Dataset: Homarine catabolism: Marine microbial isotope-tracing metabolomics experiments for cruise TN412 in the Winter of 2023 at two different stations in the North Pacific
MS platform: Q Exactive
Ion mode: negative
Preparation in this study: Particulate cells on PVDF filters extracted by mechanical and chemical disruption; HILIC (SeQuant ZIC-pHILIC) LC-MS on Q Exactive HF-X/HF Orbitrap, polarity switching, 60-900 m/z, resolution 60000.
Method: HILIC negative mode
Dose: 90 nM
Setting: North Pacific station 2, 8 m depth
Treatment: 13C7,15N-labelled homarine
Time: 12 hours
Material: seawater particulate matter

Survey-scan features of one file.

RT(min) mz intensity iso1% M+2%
0.08 140.046 3.9e5 - -
0.08 84.019 3.6e5 - -
0.08 100.039 3.0e5 - -
0.08 117.018 3.0e5 - -
0.08 85.999 2.8e5 - -
0.08 88.003 2.5e5 - -
0.08 126.030 2.2e5 - -
0.08 112.998 1.9e5 - -
0.08 128.034 1.7e5 - -
0.08 125.023 9.7e4 - -
0.08 154.062 9.7e4 - -
0.08 112.015 5.6e4 - -
0.09 180.958 2.9e5 - -
0.14 367.882 3.9e5 - -
0.14 133.051 3.6e5 - -
0.14 96.987 3.4e5 - -
0.14 131.035 3.1e5 - -
0.14 157.051 3.0e5 - -
0.14 147.067 3.0e5 - -
0.14 159.067 2.7e5 - -
0.14 171.067 2.4e5 - -
0.14 89.013 1.6e5 - -
0.14 177.078 1.5e5 - -
0.14 172.062 1.5e5 - -
0.14 665.779 1.2e5 - -
0.14 188.094 7.2e4 - -
0.14 201.078 6.4e4 - -
0.16 612.797 3.3e5 - -
0.16 73.028 2.7e5 - -
0.16 312.914 1.5e5 - -
0.16 198.078 1.2e5 - -
0.16 559.815 1.1e5 - -
0.16 401.370 7.7e4 - -
0.16 791.741 7.1e4 - -
0.16 190.943 6.2e4 - -
0.16 118.917 5.1e4 - -
0.17 268.925 3.9e5 - -
0.17 506.833 3.3e5 - -
0.17 61.017 3.1e5 - -
0.17 184.967 2.9e5 - -
